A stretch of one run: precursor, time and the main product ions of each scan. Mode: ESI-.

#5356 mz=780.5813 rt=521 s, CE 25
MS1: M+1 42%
strong (>30%): 152.9953 271.2285 720.5535
medium (5-30%): 253.2190 255.2352 281.2485 391.2283 417.2445 466.3336 544.2606

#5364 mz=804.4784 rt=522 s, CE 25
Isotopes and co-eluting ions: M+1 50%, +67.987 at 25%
strong (>30%): 253.2178 303.2338 736.4919
medium (5-30%): 112.9848 259.2446 281.2494 450.2656 744.5558
weak (<5%): 140.0105 255.2327

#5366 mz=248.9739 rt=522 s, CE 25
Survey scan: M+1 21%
strong (>30%): 248.9740
medium (5-30%): 112.9849
weak (<5%): 180.9104 180.9729 216.8381

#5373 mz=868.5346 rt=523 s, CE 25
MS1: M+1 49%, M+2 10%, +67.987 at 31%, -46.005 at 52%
strong (>30%): 112.9849
weak (<5%): 89.0238 247.2587 301.9044 421.8760

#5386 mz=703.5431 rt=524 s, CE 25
strong (>30%): 168.0429 253.2182 254.2215 703.5400
medium (5-30%): 78.9582 227.2021 241.2179 242.2212 267.2340 268.2373

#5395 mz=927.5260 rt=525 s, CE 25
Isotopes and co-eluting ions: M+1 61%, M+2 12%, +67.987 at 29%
strong (>30%): 859.5383
medium (5-30%): 152.9955 223.0004 241.0131 255.2344 279.2348 281.2498 296.2114 305.2498 579.3020

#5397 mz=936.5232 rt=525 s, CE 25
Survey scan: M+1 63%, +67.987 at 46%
strong (>30%): 112.9849
medium (5-30%): 180.9725 241.0122 281.2510 282.2525 282.6926 491.9368 520.2370 624.1973 868.4726

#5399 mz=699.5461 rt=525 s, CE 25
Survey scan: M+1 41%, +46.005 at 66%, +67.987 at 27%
strong (>30%): 168.0429 699.5513
medium (5-30%): 78.9581
weak (<5%): 121.1276 208.9180 213.9419 514.6259 545.1752 611.9350 621.8996

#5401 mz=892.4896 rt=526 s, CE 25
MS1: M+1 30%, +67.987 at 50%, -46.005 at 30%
strong (>30%): 112.9849 146.9611 174.9559
medium (5-30%): 217.9172 303.7090 308.3343

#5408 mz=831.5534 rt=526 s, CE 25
strong (>30%): 112.9849
medium (5-30%): 703.5449

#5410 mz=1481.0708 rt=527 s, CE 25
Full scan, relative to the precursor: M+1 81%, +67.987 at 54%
strong (>30%): 253.2183 703.5389
medium (5-30%): 168.0432 227.2026 241.2178 254.2235 267.2334 702.5164 865.1420 866.8253

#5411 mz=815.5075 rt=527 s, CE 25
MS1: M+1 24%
strong (>30%): 96.9591 96.9689 112.9850 255.2332 281.2500 747.5207
medium (5-30%): 164.1430 267.3148 276.8046 488.2162

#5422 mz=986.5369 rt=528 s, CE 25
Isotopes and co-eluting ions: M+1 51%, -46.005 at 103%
strong (>30%): 112.9849 213.9863
medium (5-30%): 162.8860 178.0594 233.8673 330.7568 438.7104 562.4007

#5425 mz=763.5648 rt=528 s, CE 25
strong (>30%): 168.0429 253.2182 703.5377
medium (5-30%): 78.9581 227.2024 241.2180 242.2215 254.2213 267.2334 268.2376

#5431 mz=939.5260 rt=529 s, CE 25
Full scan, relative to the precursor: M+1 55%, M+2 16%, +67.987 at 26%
strong (>30%): 871.5362
medium (5-30%): 152.9957 223.0030 241.0131 269.2507 303.2334 405.2444 567.2941 907.0529 916.7596

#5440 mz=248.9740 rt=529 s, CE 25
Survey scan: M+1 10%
strong (>30%): 248.9740
medium (5-30%): 112.9850
weak (<5%): 107.1060

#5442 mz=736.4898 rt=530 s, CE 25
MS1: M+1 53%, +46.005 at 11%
strong (>30%): 253.2182 303.2340
medium (5-30%): 227.2022 241.2181 255.2343 259.2448 450.2662 676.4981 736.4988
weak (<5%): 140.0116

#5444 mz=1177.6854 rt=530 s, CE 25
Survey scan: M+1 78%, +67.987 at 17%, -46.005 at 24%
strong (>30%): 112.9848 1063.6937
medium (5-30%): 89.0237 101.0237 110.1027 161.0459 337.7950 536.5038 860.6150

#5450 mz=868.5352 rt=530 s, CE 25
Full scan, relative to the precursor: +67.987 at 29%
strong (>30%): 112.9849

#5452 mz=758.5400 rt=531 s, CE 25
strong (>30%): 78.9581 152.9955 253.2180 255.2336 279.2344 281.2491 391.2271 417.2426 671.4694
medium (5-30%): 698.5180

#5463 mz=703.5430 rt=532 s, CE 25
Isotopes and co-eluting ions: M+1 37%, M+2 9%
strong (>30%): 168.0428 241.2179 253.2182 254.2217 703.5392
medium (5-30%): 78.9582 227.2022 239.2022 242.2212 267.2343

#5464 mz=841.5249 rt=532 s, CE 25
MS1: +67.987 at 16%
strong (>30%): 281.2495
medium (5-30%): 773.5389
weak (<5%): 217.3515

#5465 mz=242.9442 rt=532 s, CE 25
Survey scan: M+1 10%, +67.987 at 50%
strong (>30%): 174.9559
medium (5-30%): 146.9607

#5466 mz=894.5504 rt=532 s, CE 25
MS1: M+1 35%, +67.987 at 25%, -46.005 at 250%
strong (>30%): 112.9850
medium (5-30%): 174.9563 192.9317 255.2335 301.9504 371.2586
weak (<5%): 161.8212

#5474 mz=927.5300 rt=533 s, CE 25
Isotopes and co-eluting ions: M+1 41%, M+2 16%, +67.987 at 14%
strong (>30%): 859.5366
medium (5-30%): 152.9953 193.7995 241.0130 279.2337 281.2501 297.0371 305.2519 417.2426 579.2969

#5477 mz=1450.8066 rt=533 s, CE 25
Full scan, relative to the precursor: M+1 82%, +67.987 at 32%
strong (>30%): 87.0080 290.0892 503.7488 607.8873 653.3415 1382.7972
medium (5-30%): 77.9610

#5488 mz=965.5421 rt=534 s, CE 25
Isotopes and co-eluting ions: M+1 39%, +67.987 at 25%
strong (>30%): 301.9003 897.5538
medium (5-30%): 126.8610 954.9971

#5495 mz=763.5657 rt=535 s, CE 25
strong (>30%): 241.2178 242.2214 253.2181 254.2215 303.2341 304.2379 703.5223
medium (5-30%): 168.0430 239.2022 279.2336

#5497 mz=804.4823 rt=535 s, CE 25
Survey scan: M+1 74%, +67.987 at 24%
strong (>30%): 255.2338 301.2182 736.4972
medium (5-30%): 253.2190 257.2281 281.2495 303.2331 307.8621 452.2807 744.5499

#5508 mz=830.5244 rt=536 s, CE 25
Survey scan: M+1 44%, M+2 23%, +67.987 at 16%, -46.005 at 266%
strong (>30%): 112.9849 303.2340
medium (5-30%): 152.9950 279.2345 281.2498 762.5156
weak (<5%): 301.8993 643.2131 741.6476

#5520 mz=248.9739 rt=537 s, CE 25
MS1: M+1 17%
strong (>30%): 248.9740
medium (5-30%): 112.9849

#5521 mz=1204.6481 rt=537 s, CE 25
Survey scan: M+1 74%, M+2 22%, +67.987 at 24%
strong (>30%): 112.9851 1022.6669
medium (5-30%): 161.0455 374.1247 401.0420 549.2861 656.4377

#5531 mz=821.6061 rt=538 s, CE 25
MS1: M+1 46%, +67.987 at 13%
strong (>30%): 255.2337 761.5819
medium (5-30%): 327.2347 328.2390
weak (<5%): 253.2163 283.2439 368.1338 385.8260 523.3491 544.9818

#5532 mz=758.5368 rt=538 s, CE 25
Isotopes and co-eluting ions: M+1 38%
strong (>30%): 152.9953 249.1864 253.2178 255.2336 279.2342 281.2499 671.4725 698.5156
medium (5-30%): 391.2264 417.2397

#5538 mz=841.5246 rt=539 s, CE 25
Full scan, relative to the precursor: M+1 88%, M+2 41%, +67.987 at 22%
strong (>30%): 281.2495 773.5378
medium (5-30%): 152.9955

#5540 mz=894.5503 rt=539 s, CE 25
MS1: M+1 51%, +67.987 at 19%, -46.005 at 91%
strong (>30%): 112.9849
medium (5-30%): 539.7504
weak (<5%): 146.9010 256.3735

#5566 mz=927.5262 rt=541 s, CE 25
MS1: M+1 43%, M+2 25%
strong (>30%): 859.5372
medium (5-30%): 152.9955 241.0132 255.2346 305.2507 391.2279 553.2780
weak (<5%): 78.9583 223.0003 290.9889

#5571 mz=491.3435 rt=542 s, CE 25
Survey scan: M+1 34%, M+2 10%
strong (>30%): 433.2645
weak (<5%): 301.9026

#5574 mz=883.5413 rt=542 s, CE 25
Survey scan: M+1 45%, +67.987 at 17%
strong (>30%): 112.9850 883.5400
medium (5-30%): 204.2082 241.0121 281.2503 303.2325 363.0906 747.5255 750.1362

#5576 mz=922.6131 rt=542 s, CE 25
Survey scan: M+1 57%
strong (>30%): 77.9106 101.0239 490.4598 876.6089

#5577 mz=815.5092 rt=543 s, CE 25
strong (>30%): 112.9849
medium (5-30%): 255.2329 281.2493 687.5522 747.5278 755.5535
weak (<5%): 291.9540

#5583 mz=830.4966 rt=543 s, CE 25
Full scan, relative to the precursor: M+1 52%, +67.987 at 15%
strong (>30%): 281.2493 301.2185 762.5087
medium (5-30%): 112.9852 257.2278 279.2346 303.2339 478.2981
weak (<5%): 203.1820 281.2823

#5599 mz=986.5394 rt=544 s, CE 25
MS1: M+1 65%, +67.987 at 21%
strong (>30%): 112.9850
medium (5-30%): 174.9558 180.9735
weak (<5%): 78.9887 217.9057 354.1756 364.3929 569.9427

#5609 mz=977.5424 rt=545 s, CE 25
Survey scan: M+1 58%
strong (>30%): 283.2662 909.5555
medium (5-30%): 102.9552 241.0124 301.9025 327.2358 419.2597 534.4802 632.4812

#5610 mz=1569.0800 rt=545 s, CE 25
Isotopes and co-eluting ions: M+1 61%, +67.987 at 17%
strong (>30%): 281.2492 301.2185 302.2223 762.5112 763.5126
medium (5-30%): 257.2282 282.2528 301.8741 303.2326 687.5457

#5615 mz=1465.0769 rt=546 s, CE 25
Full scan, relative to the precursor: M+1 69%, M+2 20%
strong (>30%): 281.2490 301.2180 762.5108
medium (5-30%): 157.0645 188.9164 257.2283 303.2347 478.2977 687.5493 836.0273

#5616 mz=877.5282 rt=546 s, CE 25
strong (>30%): 174.9559 281.2497 282.2532 817.5598
medium (5-30%): 146.9609 283.2451 284.2478 327.2343 328.2370
weak (<5%): 112.9848

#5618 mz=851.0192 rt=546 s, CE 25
strong (>30%): 255.2337 283.2442 327.2344 790.5435
medium (5-30%): 168.0430 229.1971 256.2372 328.2385 480.3108 791.5451

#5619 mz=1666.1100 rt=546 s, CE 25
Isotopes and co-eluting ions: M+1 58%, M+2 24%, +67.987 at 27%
strong (>30%): 213.7346 241.0122 859.5441 860.5515
medium (5-30%): 198.4585 213.7583 268.6204 305.2508 1088.8650 1159.3386

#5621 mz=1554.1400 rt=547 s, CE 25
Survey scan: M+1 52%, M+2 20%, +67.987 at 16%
strong (>30%): 687.5477 688.5512
medium (5-30%): 78.9582 168.0430 255.2339 327.2341 790.5419 791.5464

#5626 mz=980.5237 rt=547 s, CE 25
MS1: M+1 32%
strong (>30%): 146.9611 174.9560
medium (5-30%): 82.9143 159.1603 254.8353 697.4023 903.4423

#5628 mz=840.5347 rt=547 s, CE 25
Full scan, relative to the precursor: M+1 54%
strong (>30%): 255.2361 283.2444 304.2381 327.2356 790.5438
medium (5-30%): 366.9062 572.9658 678.6122

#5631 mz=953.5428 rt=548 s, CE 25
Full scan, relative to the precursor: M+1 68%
strong (>30%): 305.2503 885.5577
medium (5-30%): 146.0313 146.8859 198.1746 241.0123 281.2471 358.4038 517.6237 544.2404

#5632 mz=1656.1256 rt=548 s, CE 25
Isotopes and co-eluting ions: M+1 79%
strong (>30%): 255.2334 327.2345 790.5444
medium (5-30%): 209.1416 283.2444 395.7491 480.3117 885.5623 1510.0730 1588.1680

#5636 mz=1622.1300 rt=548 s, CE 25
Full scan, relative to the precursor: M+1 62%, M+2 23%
strong (>30%): 112.9850
medium (5-30%): 240.3575 687.5480 688.5472 790.5580
weak (<5%): 76.1348 179.9597 301.7621 687.4243

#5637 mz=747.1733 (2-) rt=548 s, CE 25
strong (>30%): 687.5474
medium (5-30%): 168.0429

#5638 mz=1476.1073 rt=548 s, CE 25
strong (>30%): 281.2494 773.5380
medium (5-30%): 152.9951 281.2820 495.9385
weak (<5%): 895.0892

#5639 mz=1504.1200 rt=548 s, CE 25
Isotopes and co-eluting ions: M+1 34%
strong (>30%): 687.5507 688.5500
medium (5-30%): 78.9582 158.2088 168.0430 277.2170 297.0400 687.4320 891.1138 1491.5022

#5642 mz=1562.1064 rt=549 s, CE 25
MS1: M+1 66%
strong (>30%): 859.5381
medium (5-30%): 85.9218 152.9950 241.0114 283.2654 301.9521 305.2505 365.5592 398.1209 811.3417

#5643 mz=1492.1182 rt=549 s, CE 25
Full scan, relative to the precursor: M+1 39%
strong (>30%): 687.5474 688.5466
medium (5-30%): 194.9039 233.1842 252.0253 462.3155 1269.0104 1414.1929

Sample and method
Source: Homo sapiens
Mass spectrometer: ABI Sciex 6600 TripleTOF
Study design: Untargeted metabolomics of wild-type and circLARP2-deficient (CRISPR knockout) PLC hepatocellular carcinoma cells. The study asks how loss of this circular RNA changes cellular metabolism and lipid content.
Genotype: circLARP2 knockout
Material: Cultured cells
Strain: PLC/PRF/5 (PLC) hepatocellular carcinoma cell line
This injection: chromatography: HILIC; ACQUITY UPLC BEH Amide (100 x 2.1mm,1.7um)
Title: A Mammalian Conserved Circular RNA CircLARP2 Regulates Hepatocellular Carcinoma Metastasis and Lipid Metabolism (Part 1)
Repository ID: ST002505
